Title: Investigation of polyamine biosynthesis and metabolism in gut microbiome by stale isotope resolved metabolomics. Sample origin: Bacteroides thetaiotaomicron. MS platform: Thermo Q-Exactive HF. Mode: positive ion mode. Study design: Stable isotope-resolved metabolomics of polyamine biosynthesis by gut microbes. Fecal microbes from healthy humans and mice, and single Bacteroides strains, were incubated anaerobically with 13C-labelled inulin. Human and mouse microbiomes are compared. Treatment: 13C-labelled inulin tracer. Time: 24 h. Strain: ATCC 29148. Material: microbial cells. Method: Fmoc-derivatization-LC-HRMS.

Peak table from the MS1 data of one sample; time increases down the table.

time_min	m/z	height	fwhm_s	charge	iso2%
9.73	165.4684	8.4e5	6	-	-
9.73	166.7077	8.1e5	5	-	-
9.73	148.0758	8.0e5	6	-	-
9.73	86.1430	7.6e5	9	-	-
9.73	467.1280	7.3e5	30	-	-
9.73	190.0863	7.3e5	6	-	-
9.74	461.2073	2.9e6	7	1	-
9.74	780.4472	2.6e6	6	1	-
9.74	786.7874	1.4e6	8	-	-
9.74	620.2069	1.2e6	10	-	-
9.74	391.1633	9.8e5	6	-	-
9.74	243.0729	8.4e5	17	-	-
9.74	223.0615	7.8e5	19	-	-
9.75	797.2831	4.0e6	10	1	13
9.75	814.2463	2.1e6	11	1	-
9.75	272.1646	7.9e5	6	-	-
9.75	593.7146	7.8e5	8	-	-
9.76	165.0701	1.8e6	14	-	-
9.76	261.0323	1.4e6	28	-	-
9.76	386.3992	8.1e5	13	-	-
9.76	408.6461	7.4e5	6	-	-
9.77	449.2800	4.6e6	7	1	-
9.77	601.7047	3.4e6	10	2	-
9.77	795.7793	3.4e6	7	-	-
9.77	431.2308	2.7e6	8	-	-
9.77	741.3168	1.9e6	10	1	-
9.77	410.2516	1.5e6	9	-	-
9.77	796.2782	1.2e6	5	-	-
9.77	411.2550	8.6e5	6	-	-
9.77	797.3484	8.6e5	7	-	-
9.77	344.1259	8.3e5	6	-	-
9.77	342.3367	7.6e5	9	-	-
9.78	547.2596	2.2e6	3	-	-
9.78	179.0951	2.0e6	9	-	-
9.78	120.0865	1.7e6	4	-	-
9.78	419.1366	1.6e6	9	1	-
9.78	592.7128	1.2e6	10	-	-
9.78	713.3216	1.1e6	12	1	-
9.79	371.1966	1.2e6	10	-	-
9.80	222.5597	2.5e6	23	-	-
9.80	489.2725	1.2e6	6	1	-
9.81	227.0492	8.3e5	26	-	-
9.82	234.0677	7.4e6	18	1	-
9.82	392.1262	2.8e6	10	-	-
9.82	179.0770	1.3e6	11	-	-
9.82	483.1005	1.1e6	26	1	-
9.83	354.1701	7.5e6	12	1	-
9.83	176.0919	4.4e6	11	-	-
9.83	777.2777	2.0e6	7	2	-
9.84	237.5887	7.6e5	7	-	-
9.84	179.0996	7.5e5	17	-	-
9.84	86.0970	3.8e6	11	1	12
9.84	170.0966	3.3e6	17	1	-
9.84	583.7092	3.0e6	11	2	-
9.84	332.1281	2.7e6	8	-	-
9.84	242.0538	1.6e6	25	-	-
9.84	134.1087	1.2e6	4	-	-
9.84	310.1802	1.1e6	12	-	-
9.84	778.7874	9.7e5	9	-	-
9.84	569.7117	9.1e5	4	2	-
9.84	763.2884	9.1e5	9	1	-
9.84	779.2622	8.7e5	10	-	-
9.84	566.7171	7.4e5	7	2	-
9.85	226.0805	4.6e6	14	2	-
9.85	390.1358	4.0e6	13	2	-
9.85	217.0755	3.4e6	15	2	-
9.85	133.1054	2.1e6	8	-	-
9.85	584.7126	1.3e6	12	-	-
9.85	356.1767	8.6e5	10	-	-
9.85	209.0868	8.2e5	12	-	-
9.85	227.0839	7.4e5	7	-	-
9.87	376.1383	1.1e6	10	2	-
9.87	763.7871	9.1e5	9	-	-
9.88	360.1208	2.0e6	12	-	-
9.88	134.1087	1.3e6	2	-	-
9.88	304.8694	1.1e6	4	-	-
9.88	339.1423	9.8e5	18	-	-
9.88	245.0598	7.4e5	29	-	-
9.89	225.0616	7.9e5	11	-	-
9.90	103.0547	7.5e6	8	-	-
9.90	209.0646	7.7e5	8	-	-
9.92	214.5726	7.5e5	6	-	-
9.93	193.1013	1.0e6	9	-	-
9.93	214.5576	8.9e5	25	-	-
9.94	110.0204	2.8e6	7	-	-
9.94	118.0654	2.7e6	9	-	-
9.95	419.1967	1.5e6	8	1	-
9.96	437.3417	6.0e6	9	1	-
9.96	419.3309	8.9e5	8	1	-
10.00	333.1017	1.4e6	18	2	-
10.00	481.2338	1.0e6	8	-	-
10.00	233.0599	9.5e5	21	-	-
10.00	88.0237	9.2e5	9	-	-
10.03	173.0446	3.1e6	8	1	-
10.03	82.5377	2.6e6	20	-	-
10.03	373.1048	1.1e6	7	1	-
10.03	91.0281	7.8e5	59	-	-
10.04	351.1228	5.1e6	8	1	4
10.04	102.0343	4.8e6	8	-	-
10.04	125.9865	2.2e6	17	-	-
10.04	410.3995	9.8e5	9	1	-
10.05	113.9640	3.3e6	22	-	-
10.05	143.9970	1.3e6	65	-	-
10.06	598.2914	1.2e6	9	1	-
10.07	317.6984	7.8e5	15	-	-
10.08	98.5125	7.7e6	24	-	-
10.08	90.0555	2.3e6	9	-	-
10.08	512.4678	1.8e6	9	1	-
10.08	473.3629	1.5e6	8	1	-
10.08	99.5127	9.7e5	12	-	-
10.08	169.0467	9.6e5	18	-	-
10.08	268.1333	9.5e5	9	1	-
10.09	701.3333	1.1e6	11	1	14
10.09	84.9603	8.2e5	64	-	-
10.15	113.9640	3.4e6	6	-	-
10.15	564.3072	7.7e5	9	-	-
10.16	102.0343	6.0e6	4	-	-
10.16	82.5377	2.5e6	16	-	-
10.16	94.0456	2.2e6	10	-	-
10.16	101.0795	1.8e6	54	-	-
10.16	443.2069	1.2e6	10	1	-
10.16	180.5547	9.0e5	14	2	-
10.17	450.7398	1.5e6	8	1	-
10.18	88.0237	1.2e6	7	-	-
10.20	200.2010	4.2e6	9	1	-
10.20	465.1885	1.0e6	7	1	-
10.20	308.2220	8.3e5	9	-	-
10.20	451.2415	8.3e5	10	-	-
10.21	245.1902	9.5e5	8	-	-
10.22	382.1414	2.5e6	10	1	-
10.22	307.1981	2.2e6	10	2	-
10.22	104.0710	1.7e6	7	-	-
10.22	497.3600	7.5e5	6	1	-
10.23	319.2078	6.3e6	11	2	-
10.23	207.1745	2.1e6	10	1	-
10.23	140.0683	1.8e6	7	-	-
10.23	189.1638	1.2e6	9	1	-
10.23	326.6922	1.2e6	10	2	-
10.23	569.2411	1.2e6	5	1	-
10.23	203.1796	9.5e5	10	-	-
10.23	731.5369	9.1e5	6	2	-
10.23	287.2007	8.1e5	9	-	-
10.23	555.2259	7.7e5	4	-	-
10.23	205.1589	7.4e5	8	-	-
10.23	397.2267	7.3e5	12	-	-
10.24	381.3152	4.4e6	9	1	-
10.24	399.3258	3.5e6	10	1	-
10.24	584.4522	3.0e6	8	1	10
10.24	219.1745	2.9e6	10	1	-
10.24	600.3572	1.7e6	13	1	-
10.24	310.7172	1.7e6	10	2	-
10.24	535.3783	1.7e6	7	2	-
10.24	409.3464	1.7e6	8	1	-
10.24	263.2007	1.6e6	10	1	-
10.24	390.2978	1.4e6	8	1	-
10.24	201.1639	1.4e6	9	-	-
10.24	195.1745	1.3e6	10	1	-
10.24	427.3572	1.3e6	8	1	-
10.24	514.8650	1.3e6	8	2	-
10.24	331.2633	1.2e6	9	1	-
10.24	498.3946	1.2e6	8	-	-
10.24	398.1155	9.9e5	9	1	-
10.24	558.3558	9.3e5	8	-	-
10.24	281.1384	9.2e5	9	-	-
10.24	193.1588	8.3e5	9	-	-
10.24	135.1170	8.1e5	9	-	-
10.24	306.1789	8.0e5	11	-	-
10.24	233.1901	8.0e5	10	-	-
10.24	403.3363	7.7e5	8	-	-
10.25	102.0343	5.2e6	7	-	-
10.25	437.1936	1.6e6	8	1	-
10.25	298.1929	1.6e6	11	2	-
10.25	149.1326	1.2e6	9	-	-
10.25	304.8732	1.0e6	3	-	-
10.25	368.3161	9.4e5	13	-	-
10.26	113.9640	3.4e6	7	-	-
10.26	436.7422	9.2e5	12	2	-
10.27	110.0204	4.4e6	20	-	-
10.28	111.0395	6.5e6	12	-	-
10.28	130.1592	2.3e6	16	-	-
10.28	571.2208	9.0e5	7	1	-
10.28	479.2042	8.7e5	7	1	-
10.28	433.3295	7.9e5	10	-	-
10.29	420.7309	1.1e6	6	2	-
10.29	163.0391	8.7e5	96	-	-
10.31	390.0584	2.1e6	9	1	45
10.31	89.0425	2.0e6	4	-	-
10.31	556.2238	1.3e6	8	-	-
10.31	745.3231	1.0e6	8	1	-
10.31	213.0640	9.9e5	10	2	-
10.32	416.2333	5.1e6	9	1	-
10.32	350.1188	1.6e6	8	-	-
10.32	106.0689	1.6e6	9	-	-
10.32	88.0237	1.1e6	7	-	-
10.34	204.0589	2.1e6	9	2	-
10.34	136.0758	1.3e6	9	-	-
10.37	81.5212	1.2e6	29	-	-
10.38	146.1177	4.9e6	8	1	-
10.38	368.1859	2.0e6	8	1	-
10.38	342.2493	1.4e6	15	3	-
